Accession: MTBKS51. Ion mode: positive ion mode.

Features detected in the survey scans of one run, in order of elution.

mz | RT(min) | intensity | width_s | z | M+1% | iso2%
534.989 | 3.88 | 5.7e1 | 3 | - | - | -
382.088 | 3.88 | 5.4e1 | 4 | - | - | -
431.102 | 3.88 | 3.8e1 | 3 | - | - | -
239.063 | 3.88 | 3.3e1 | 2 | - | - | -
423.071 | 3.89 | 7.1e1 | 3 | - | - | -
193.123 | 3.91 | 9.6e1 | 2 | - | - | -
209.148 | 3.92 | 8.7e1 | 3 | - | - | -
425.074 | 3.97 | 1.4e2 | 3 | - | - | -
411.076 | 3.97 | 1.1e2 | 3 | - | - | -
409.100 | 3.97 | 9.4e1 | 4 | - | - | -
432.178 | 3.97 | 8.1e1 | 3 | - | - | -
635.147 | 3.97 | 6.4e1 | 2 | - | - | -
664.094 | 3.97 | 6.0e1 | 3 | - | - | -
175.034 | 3.97 | 4.2e1 | 2 | - | - | -
797.198 | 3.97 | 3.4e1 | 2 | - | - | -
441.037 | 3.98 | 1.5e2 | 3 | - | - | -
418.162 | 3.98 | 1.2e2 | 3 | - | - | -
386.109 | 3.98 | 8.1e1 | 4 | - | - | -
595.143 | 3.98 | 3.0e1 | 4 | - | - | -
530.206 | 3.99 | 5.8e1 | 2 | - | - | -
538.179 | 4.01 | 8.0e1 | 3 | - | - | -
209.150 | 4.01 | 7.4e1 | 3 | - | - | -
191.140 | 4.01 | 4.5e1 | 3 | - | - | -
387.194 | 4.01 | 4.3e1 | 4 | - | - | -
442.123 | 4.02 | 5.4e1 | 2 | - | - | -
432.265 | 4.03 | 6.8e1 | 2 | - | - | -
355.106 | 4.03 | 5.4e1 | 2 | - | - | -
343.108 | 4.03 | 3.8e1 | 2 | - | - | -
379.085 | 4.06 | 5.8e1 | 4 | - | - | -
102.012 | 4.07 | 5.4e1 | 25 | - | - | -
787.222 | 4.07 | 3.1e1 | 3 | - | - | -
186.953 | 4.08 | 6.4e1 | 31 | - | - | -
492.139 | 4.08 | 4.2e1 | 3 | - | - | -
182.970 | 4.08 | 3.2e1 | 6 | - | - | -
111.981 | 4.09 | 2.9e1 | 8 | - | - | -
758.213 | 4.10 | 3.4e1 | 3 | - | - | -
595.153 | 4.14 | 1.1e2 | 3 | - | - | -
186.952 | 4.15 | 7.4e1 | 10 | - | - | -
1343.340 | 4.16 | 5.2e1 | 4 | - | - | -
207.063 | 4.16 | 3.8e1 | 5 | - | - | -
172.095 | 4.17 | 1.2e2 | 3 | - | - | -
218.097 | 4.17 | 3.6e1 | 3 | - | - | -
193.044 | 4.19 | 6.6e1 | 2 | - | - | -
110.015 | 4.20 | 3.0e1 | 15 | - | - | -
162.091 | 4.22 | 7.7e1 | 3 | - | - | -
476.294 | 4.22 | 4.7e1 | 2 | - | - | -
433.104 | 4.26 | 1.2e2 | 3 | 1 | 25 | -
648.060 | 4.26 | 3.4e1 | 3 | - | - | -
231.043 | 4.27 | 5.6e1 | 3 | - | - | -
699.150 | 4.27 | 2.8e1 | 2 | 1 | 32 | -
127.037 | 4.28 | 5.2e1 | 3 | - | - | -
417.063 | 4.28 | 4.2e1 | 3 | - | - | -
376.039 | 4.28 | 4.2e1 | 3 | - | - | -
111.979 | 4.29 | 3.2e1 | 17 | - | - | -
449.100 | 4.30 | 1.1e2 | 4 | - | - | -
625.155 | 4.32 | 7.9e1 | 3 | 1 | 37 | -
186.953 | 4.32 | 6.5e1 | 16 | - | - | -
235.617 | 4.34 | 1.2e2 | 2 | - | - | -
237.185 | 4.35 | 6.9e1 | 5 | - | - | -
575.163 | 4.35 | 7.3e1 | 4 | 1 | 38 | -
741.212 | 4.36 | 3.9e1 | 4 | 1 | 62 | -
443.286 | 4.40 | 1.2e2 | 3 | - | - | -
517.022 | 4.46 | 2.9e1 | 5 | - | - | -
799.324 | 4.46 | 1.2e2 | 3 | - | - | -
421.003 | 4.46 | 1.1e2 | 3 | 1 | 37 | -
205.039 | 4.46 | 9.3e1 | 3 | - | - | -
877.173 | 4.46 | 7.2e1 | 3 | - | - | -
558.176 | 4.46 | 6.1e1 | 2 | - | - | -
534.987 | 4.46 | 3.9e1 | 3 | 1 | 28 | -
532.986 | 4.46 | 2.9e1 | 4 | - | - | -
130.062 | 4.47 | 1.6e2 | 4 | 1 | 16 | -
452.025 | 4.47 | 7.8e1 | 4 | - | - | -
177.044 | 4.47 | 4.9e1 | 3 | - | - | -
479.070 | 4.47 | 4.8e1 | 4 | - | - | -
269.053 | 4.48 | 3.0e1 | 3 | - | - | -
182.970 | 4.52 | 3.6e1 | 4 | - | - | -
564.343 | 4.53 | 3.1e1 | 3 | - | - | -
225.143 | 4.55 | 6.0e1 | 3 | - | - | -
207.135 | 4.56 | 9.4e1 | 4 | - | - | -
441.109 | 4.56 | 3.3e1 | 2 | - | - | -
674.095 | 4.60 | 4.7e1 | 4 | - | - | -
186.953 | 4.61 | 6.7e1 | 16 | - | - | -
632.076 | 4.61 | 6.5e1 | 4 | 1 | 48 | -
528.050 | 4.62 | 6.1e1 | 4 | - | - | -
154.990 | 4.63 | 3.1e1 | 5 | - | - | -
154.985 | 4.63 | 4.2e1 | 11 | - | - | -
143.037 | 4.64 | 3.0e1 | 12 | - | - | -
141.956 | 4.66 | 7.9e1 | 135 | - | - | -
540.226 | 4.68 | 3.7e1 | 3 | - | - | -
219.097 | 4.69 | 7.3e1 | 4 | - | - | -
576.115 | 4.69 | 3.0e1 | 3 | - | - | -
783.300 | 4.72 | 3.3e1 | 3 | - | - | -
186.953 | 4.74 | 6.6e1 | 17 | - | - | -
237.106 | 4.74 | 6.1e1 | 2 | - | - | -
143.035 | 4.74 | 3.0e1 | 10 | - | - | -
343.108 | 4.79 | 3.0e1 | 4 | - | - | -
373.122 | 4.79 | 2.9e1 | 4 | - | - | -
441.120 | 4.79 | 6.7e1 | 4 | - | - | -
325.097 | 4.79 | 4.7e1 | 3 | - | - | -
343.101 | 4.79 | 3.2e1 | 4 | - | - | -
436.174 | 4.79 | 3.2e1 | 3 | - | - | -
154.987 | 4.81 | 3.6e1 | 10 | - | - | -
111.982 | 4.84 | 3.2e1 | 7 | - | - | -
512.195 | 4.88 | 7.7e1 | 4 | - | - | -
426.150 | 4.88 | 4.5e1 | 5 | - | - | -
350.000 | 4.89 | 1.3e2 | 6 | - | - | -
1385.266 | 4.89 | 8.5e1 | 3 | - | - | -
1060.144 | 4.89 | 4.6e1 | 4 | - | - | -
231.973 | 4.89 | 3.5e1 | 6 | - | - | -
437.025 | 4.89 | 3.1e1 | 4 | - | - | -
1048.194 | 4.89 | 3.0e1 | 3 | - | - | -
703.128 | 4.90 | 1.6e2 | 4 | 1 | 34 | -
365.036 | 4.90 | 1.2e2 | 8 | - | - | -
679.133 | 4.90 | 1.1e2 | 4 | 1 | 57 | -
517.120 | 4.90 | 1.0e2 | 5 | - | - | -
207.475 | 4.90 | 1.0e2 | 3 | - | - | -
633.098 | 4.90 | 8.6e1 | 4 | 1 | 33 | -
719.100 | 4.90 | 7.6e1 | 5 | - | - | -
412.001 | 4.90 | 7.3e1 | 4 | - | - | -
1414.215 | 4.90 | 7.1e1 | 3 | - | - | -
681.145 | 4.90 | 6.9e1 | 3 | - | - | -
987.178 | 4.90 | 6.3e1 | 4 | - | - | -
351.005 | 4.90 | 6.0e1 | 6 | - | - | -
733.066 | 4.90 | 5.0e1 | 3 | - | - | -
396.009 | 4.90 | 4.2e1 | 3 | - | - | -
663.102 | 4.90 | 3.9e1 | 3 | - | - | -
1400.219 | 4.90 | 2.8e1 | 2 | - | - | -
392.035 | 4.90 | 1.3e2 | 5 | 1 | 38 | -
229.973 | 4.90 | 8.4e1 | 5 | - | - | -
413.006 | 4.90 | 6.8e1 | 4 | - | - | -
327.063 | 4.90 | 6.3e1 | 3 | - | - | -
393.046 | 4.90 | 4.6e1 | 4 | - | - | -
1038.249 | 4.90 | 4.4e1 | 3 | - | - | -
1418.223 | 4.90 | 4.1e1 | 3 | - | - | -
695.135 | 4.90 | 3.6e1 | 4 | - | - | -
1058.104 | 4.90 | 3.0e1 | 3 | - | - | -
436.172 | 4.91 | 6.5e1 | 4 | - | - | -
514.076 | 4.91 | 3.3e1 | 3 | - | - | -
176.041 | 4.91 | 3.2e1 | 9 | - | - | -
391.049 | 4.91 | 3.1e1 | 4 | - | - | -
147.041 | 4.91 | 3.0e1 | 4 | - | - | -
251.180 | 4.92 | 5.2e1 | 6 | - | - | -
326.053 | 4.92 | 3.3e1 | 10 | - | - | -
825.310 | 4.92 | 3.2e1 | 3 | - | - | -
254.080 | 4.96 | 5.5e1 | 4 | - | - | -
416.133 | 4.96 | 4.6e1 | 3 | - | - | -
561.140 | 4.96 | 4.3e1 | 6 | - | - | -
890.086 | 4.96 | 3.2e1 | 4 | - | - | -
383.098 | 4.96 | 3.0e1 | 4 | - | - | -
372.117 | 4.97 | 6.2e1 | 5 | - | - | -
704.132 | 4.97 | 2.9e1 | 4 | - | - | -
436.018 | 4.98 | 1.5e2 | 3 | - | - | -
698.180 | 4.98 | 1.2e2 | 4 | 1 | 39 | -
363.059 | 4.98 | 1.1e2 | 10 | - | - | -
132.043 | 4.98 | 3.9e1 | 4 | - | - | -
739.075 | 4.98 | 3.4e1 | 3 | - | - | -
355.060 | 4.98 | 3.0e1 | 4 | - | - | -
325.046 | 4.99 | 1.4e2 | 4 | - | - | -
229.970 | 4.99 | 5.4e1 | 3 | - | - | -
209.067 | 4.99 | 5.3e1 | 3 | - | - | -
327.058 | 4.99 | 4.1e1 | 4 | - | - | -
342.073 | 4.99 | 3.7e1 | 5 | - | - | -
529.010 | 4.99 | 3.1e1 | 7 | - | - | -
102.012 | 5.04 | 4.5e1 | 7 | - | - | -
176.106 | 5.06 | 4.3e1 | 4 | - | - | -
182.186 | 5.07 | 9.1e1 | 4 | 1 | 14 | -
191.027 | 5.07 | 2.8e1 | 5 | - | - | -
149.948 | 5.10 | 3.0e1 | 5 | - | - | -
133.098 | 5.13 | 4.7e1 | 4 | - | - | -
191.138 | 5.14 | 5.6e1 | 4 | - | - | -
154.983 | 5.14 | 4.1e1 | 8 | - | - | -
143.037 | 5.14 | 3.5e1 | 4 | - | - | -
207.062 | 5.15 | 3.2e1 | 6 | - | - | -
102.010 | 5.17 | 4.4e1 | 8 | - | - | -
237.108 | 5.19 | 5.7e1 | 5 | - | - | -
437.049 | 5.21 | 6.0e1 | 5 | - | - | -
238.089 | 5.21 | 5.4e1 | 3 | - | - | -
222.093 | 5.22 | 1.1e2 | 5 | - | - | -
384.144 | 5.22 | 7.3e1 | 4 | - | - | -
400.138 | 5.22 | 3.9e1 | 6 | - | - | -
149.947 | 5.22 | 2.9e1 | 5 | - | - | -
124.109 | 5.22 | 2.8e1 | 4 | - | - | -
453.053 | 5.22 | 2.8e1 | 5 | - | - | -
188.106 | 5.23 | 4.7e1 | 3 | - | - | -
647.113 | 5.25 | 3.4e1 | 9 | - | - | -
102.013 | 5.26 | 4.9e1 | 10 | - | - | -
102.012 | 5.29 | 5.3e1 | 32 | - | - | -
154.989 | 5.29 | 3.0e1 | 6 | - | - | -
143.036 | 5.29 | 2.8e1 | 19 | - | - | -
237.105 | 5.32 | 6.2e1 | 3 | - | - | -
839.317 | 5.34 | 5.0e1 | 6 | 1 | 49 | -
182.976 | 5.34 | 2.9e1 | 8 | - | - | -
592.165 | 5.41 | 9.6e1 | 5 | - | - | -
593.175 | 5.43 | 4.3e1 | 5 | - | - | -
610.204 | 5.43 | 3.2e1 | 4 | - | - | -
615.145 | 5.43 | 3.0e1 | 5 | - | - | -
207.062 | 5.44 | 6.6e1 | 5 | - | - | -
624.201 | 5.45 | 3.3e1 | 2 | - | - | -
577.167 | 5.45 | 5.1e1 | 7 | - | - | -
130.006 | 5.46 | 8.4e1 | 38 | - | - | -
610.196 | 5.51 | 4.4e1 | 7 | - | - | -
111.981 | 5.55 | 4.1e1 | 41 | - | - | -
149.950 | 5.56 | 2.9e1 | 27 | - | - | -
110.015 | 5.58 | 4.2e1 | 37 | - | - | -
186.954 | 5.60 | 8.2e1 | 53 | - | - | -
112.013 | 5.60 | 3.5e1 | 41 | - | - | -
149.954 | 5.60 | 2.8e1 | 5 | - | - | -
143.038 | 5.62 | 2.9e1 | 18 | - | - | -
141.954 | 5.64 | 6.1e1 | 6 | - | - | -
111.978 | 5.67 | 4.1e1 | 6 | - | - | -
575.165 | 5.71 | 8.2e1 | 5 | - | - | -
154.985 | 5.71 | 4.6e1 | 27 | - | - | -
202.120 | 5.72 | 6.0e1 | 6 | - | - | -
111.983 | 5.72 | 3.6e1 | 6 | - | - | -
665.275 | 5.72 | 3.1e1 | 4 | - | - | -
592.165 | 5.74 | 5.3e1 | 5 | - | - | -
207.060 | 5.74 | 4.7e1 | 7 | - | - | -
370.109 | 5.74 | 3.6e1 | 5 | - | - | -
809.307 | 5.76 | 8.3e1 | 7 | 1 | 40 | -
331.203 | 5.76 | 3.3e1 | 4 | - | - | -
149.954 | 5.76 | 2.9e1 | 3 | - | - | -
309.220 | 5.78 | 6.6e1 | 8 | - | - | -
149.950 | 5.81 | 3.0e1 | 7 | - | - | -
141.956 | 5.83 | 6.6e1 | 13 | - | - | -
154.985 | 5.84 | 3.9e1 | 3 | - | - | -
102.014 | 5.89 | 4.3e1 | 4 | - | - | -
252.102 | 5.91 | 7.4e1 | 7 | - | - | -
414.153 | 5.91 | 7.0e1 | 8 | - | - | -
398.156 | 5.92 | 9.5e1 | 6 | 1 | 27 | -
451.068 | 5.93 | 9.0e1 | 5 | 1 | 26 | -
138.123 | 5.93 | 4.7e1 | 6 | - | - | -
532.036 | 5.94 | 5.5e1 | 5 | - | - | -
218.101 | 5.94 | 3.5e1 | 5 | - | - | -
154.987 | 5.94 | 3.7e1 | 2 | - | - | -
635.258 | 5.96 | 3.9e1 | 7 | - | - | -
111.982 | 5.99 | 3.9e1 | 10 | - | - | -
154.985 | 6.00 | 3.6e1 | 3 | - | - | -
143.037 | 6.00 | 3.2e1 | 18 | - | - | -
355.108 | 6.01 | 3.1e1 | 6 | - | - | -
369.109 | 6.05 | 3.2e1 | 9 | - | - | -
169.973 | 6.08 | 3.7e1 | 35 | - | - | -
143.035 | 6.15 | 2.9e1 | 2 | - | - | -
575.164 | 6.17 | 6.5e1 | 14 | 1 | 37 | -
575.157 | 6.19 | 5.2e1 | 5 | - | - | -
110.017 | 6.22 | 3.7e1 | 6 | - | - | -
143.034 | 6.29 | 3.0e1 | 4 | - | - | -
575.155 | 6.35 | 4.1e1 | 5 | - | - | -
543.191 | 6.35 | 3.3e1 | 8 | - | - | -
169.976 | 6.43 | 3.4e1 | 14 | - | - | -
186.953 | 6.48 | 8.3e1 | 54 | - | - | -
141.956 | 6.52 | 7.7e1 | 44 | - | - | -
149.950 | 6.53 | 5.2e1 | 14 | - | - | -
154.988 | 6.55 | 4.0e1 | 7 | - | - | -
128.951 | 6.57 | 8.4e1 | 9 | - | - | -
143.037 | 6.57 | 3.4e1 | 25 | - | - | -
115.961 | 6.59 | 2.8e1 | 8 | - | - | -
111.982 | 6.65 | 4.1e1 | 13 | - | - | -
115.963 | 6.69 | 3.1e1 | 12 | - | - | -
112.014 | 6.78 | 3.9e1 | 67 | - | - | -
110.015 | 6.85 | 5.0e1 | 57 | - | - | -
111.983 | 6.85 | 4.1e1 | 5 | - | - | -
154.989 | 6.98 | 4.4e1 | 7 | - | - | -
111.982 | 6.99 | 4.4e1 | 9 | - | - | -
171.988 | 6.99 | 3.2e1 | 9 | - | - | -
143.034 | 6.99 | 2.9e1 | 9 | - | - | -
159.961 | 7.02 | 3.1e1 | 3 | - | - | -
130.005 | 7.08 | 8.3e1 | 108 | - | - | -
159.964 | 7.09 | 3.3e1 | 4 | - | - | -
149.951 | 7.10 | 5.7e1 | 78 | - | - | -
141.957 | 7.14 | 7.0e1 | 67 | - | - | -
169.977 | 7.14 | 2.8e1 | 6 | - | - | -
130.964 | 7.23 | 1.1e2 | 206 | - | - | -
163.034 | 7.23 | 3.1e1 | 9 | - | - | -
143.037 | 7.27 | 3.8e1 | 8 | - | - | -
151.945 | 7.29 | 3.0e1 | 7 | - | - | -
169.975 | 7.31 | 3.0e1 | 14 | - | - | -
171.992 | 7.33 | 3.0e1 | 7 | - | - | -
182.972 | 7.36 | 3.1e1 | 6 | - | - | -
111.982 | 7.39 | 5.0e1 | 29 | - | - | -
115.964 | 7.43 | 3.2e1 | 4 | - | - | -
171.989 | 7.44 | 3.0e1 | 4 | - | - | -
186.954 | 7.45 | 1.0e2 | 90 | - | - | -
102.505 | 7.49 | 3.4e1 | 79 | - | - | -
158.000 | 7.54 | 1.2e2 | 425 | - | - | -
154.985 | 7.57 | 5.3e1 | 30 | - | - | -
169.975 | 7.61 | 3.2e1 | 16 | - | - | -
182.980 | 7.64 | 3.0e1 | 4 | - | - | -
171.987 | 7.77 | 4.2e1 | 12 | - | - | -
115.962 | 7.77 | 3.3e1 | 5 | - | - | -
154.986 | 7.79 | 4.7e1 | 13 | - | - | -
159.962 | 7.79 | 2.8e1 | 9 | - | - | -
171.989 | 7.80 | 2.9e1 | 20 | - | - | -
128.949 | 7.83 | 9.2e1 | 314 | - | - | -
143.034 | 7.83 | 2.9e1 | 8 | - | - | -
111.982 | 7.84 | 4.6e1 | 20 | - | - | -
102.013 | 7.96 | 5.9e1 | 8 | - | - | -
151.949 | 7.96 | 2.8e1 | 11 | - | - | -
139.985 | 7.97 | 3.3e1 | 4 | - | - | -
130.005 | 7.97 | 8.2e1 | 64 | - | - | -
169.975 | 7.98 | 3.2e1 | 53 | - | - | -
141.955 | 7.99 | 6.1e1 | 4 | - | - | -
111.978 | 8.01 | 4.8e1 | 3 | - | - | -
141.958 | 8.06 | 7.2e1 | 24 | - | - | -
154.987 | 8.07 | 4.9e1 | 16 | - | - | -
151.946 | 8.08 | 2.8e1 | 16 | - | - | -
186.953 | 8.12 | 9.1e1 | 17 | - | - | -
154.983 | 8.13 | 5.3e1 | 6 | - | - | -
141.957 | 8.20 | 5.9e1 | 13 | - | - | -
228.191 | 8.20 | 5.0e1 | 10 | - | - | -
159.964 | 8.23 | 2.8e1 | 31 | - | - | -
111.982 | 8.24 | 4.7e1 | 23 | - | - | -
171.989 | 8.31 | 2.8e1 | 3 | - | - | -
149.949 | 8.34 | 4.9e1 | 14 | - | - | -
130.006 | 8.36 | 8.4e1 | 84 | - | - | -
228.188 | 8.38 | 5.1e1 | 5 | - | - | -
151.949 | 8.41 | 3.0e1 | 12 | - | - | -
130.964 | 8.44 | 9.5e1 | 113 | - | - | -
141.955 | 8.44 | 6.3e1 | 11 | - | - | -
171.989 | 8.46 | 3.3e1 | 20 | - | - | -
169.972 | 8.46 | 3.1e1 | 13 | - | - | -
186.954 | 8.48 | 1.0e2 | 92 | - | - | -
153.950 | 8.52 | 2.8e1 | 5 | - | - | -
159.963 | 8.62 | 3.0e1 | 7 | - | - | -
156.973 | 8.63 | 3.1e1 | 5 | - | - | -
149.951 | 8.63 | 5.5e1 | 16 | - | - | -
169.974 | 8.63 | 2.9e1 | 4 | - | - | -
141.957 | 8.68 | 6.4e1 | 20 | - | - | -
151.949 | 8.71 | 3.6e1 | 24 | - | - | -
154.987 | 8.72 | 4.8e1 | 56 | - | - | -
153.947 | 8.76 | 2.9e1 | 20 | - | - | -
149.951 | 8.77 | 5.6e1 | 15 | - | - | -
102.011 | 8.78 | 4.4e1 | 52 | - | - | -
111.982 | 8.84 | 4.2e1 | 40 | - | - | -
115.963 | 8.87 | 3.3e1 | 34 | - | - | -
105.068 | 8.92 | 1.6e2 | 16 | - | - | -
369.159 | 8.92 | 4.6e1 | 5 | - | - | -
474.237 | 8.93 | 1.2e2 | 15 | - | - | -
409.153 | 8.93 | 7.5e1 | 15 | - | - | -
405.194 | 8.93 | 4.2e1 | 4 | - | - | -
489.092 | 8.93 | 2.8e1 | 5 | - | - | -
267.117 | 8.94 | 1.1e2 | 14 | 1 | 16 | -
121.062 | 8.94 | 9.4e1 | 13 | - | - | -
790.366 | 8.94 | 8.5e1 | 7 | - | - | -
466.214 | 8.94 | 6.5e1 | 6 | - | - | -
432.228 | 8.95 | 1.1e2 | 30 | 1 | 27 | -
425.129 | 8.95 | 5.6e1 | 13 | - | - | -
281.097 | 8.95 | 4.8e1 | 13 | - | - | -
487.081 | 8.95 | 3.4e1 | 4 | - | - | -
488.254 | 8.96 | 3.6e1 | 11 | - | - | -
486.089 | 8.98 | 5.6e1 | 8 | - | - | -
169.974 | 9.02 | 3.4e1 | 26 | - | - | -
409.148 | 9.03 | 5.5e1 | 4 | - | - | -
141.957 | 9.05 | 5.9e1 | 6 | - | - | -
369.161 | 9.06 | 3.8e1 | 4 | - | - | -
139.986 | 9.08 | 2.9e1 | 26 | - | - | -
143.037 | 9.08 | 2.8e1 | 17 | - | - | -
159.963 | 9.10 | 2.9e1 | 15 | - | - | -
111.984 | 9.16 | 3.2e1 | 3 | - | - | -
425.134 | 9.18 | 2.9e1 | 4 | - | - | -
281.092 | 9.21 | 3.0e1 | 6 | - | - | -
404.192 | 9.22 | 6.4e1 | 8 | - | - | -
156.971 | 9.22 | 3.8e1 | 8 | - | - | -
288.284 | 9.23 | 8.3e1 | 11 | - | - | -
267.114 | 9.26 | 5.4e1 | 11 | - | - | -
419.218 | 9.26 | 5.4e1 | 6 | - | - | -
141.956 | 9.28 | 6.8e1 | 12 | 1 | 10 | -
154.986 | 9.29 | 3.8e1 | 4 | - | - | -
153.947 | 9.29 | 3.0e1 | 11 | - | - | -
242.278 | 9.30 | 6.8e1 | 13 | - | - | -
389.176 | 9.31 | 3.9e1 | 5 | - | - | -
111.982 | 9.37 | 3.9e1 | 19 | - | - | -
418.214 | 9.41 | 1.5e2 | 5 | - | - | -
288.281 | 9.45 | 8.4e1 | 15 | - | - | -
288.285 | 9.45 | 7.1e1 | 23 | - | - | -
111.979 | 9.47 | 3.7e1 | 9 | - | - | -
151.948 | 9.49 | 3.8e1 | 32 | - | - | -
154.986 | 9.56 | 5.0e1 | 7 | - | - | -
182.970 | 9.60 | 3.1e1 | 4 | - | - | -
102.011 | 9.66 | 3.5e1 | 26 | - | - | -
242.279 | 9.69 | 4.9e1 | 20 | - | - | -
139.987 | 9.72 | 3.1e1 | 4 | - | - | -
169.973 | 9.72 | 2.9e1 | 4 | - | - | -
143.036 | 9.73 | 2.8e1 | 5 | - | - | -
151.948 | 9.76 | 3.8e1 | 6 | - | - | -
153.948 | 9.79 | 3.6e1 | 22 | - | - | -
171.986 | 9.79 | 2.9e1 | 5 | - | - | -
154.989 | 9.80 | 4.3e1 | 13 | - | - | -
139.985 | 9.80 | 3.6e1 | 45 | - | - | -
169.973 | 9.82 | 2.9e1 | 8 | - | - | -
111.980 | 9.83 | 4.6e1 | 17 | - | - | -
141.957 | 9.85 | 6.6e1 | 33 | 1 | 15 | -
115.963 | 9.86 | 3.0e1 | 41 | - | - | -
121.957 | 9.89 | 3.2e1 | 17 | - | - | -
186.954 | 9.90 | 8.4e1 | 20 | - | - | -
141.955 | 9.90 | 4.7e1 | 2 | - | - | -
149.950 | 9.94 | 7.5e1 | 56 | - | - | -
102.016 | 9.94 | 3.8e1 | 4 | - | - | -
139.986 | 9.98 | 3.7e1 | 35 | - | - | -
191.175 | 10.00 | 3.3e1 | 13 | - | - | -
111.982 | 10.01 | 3.6e1 | 28 | - | - | -
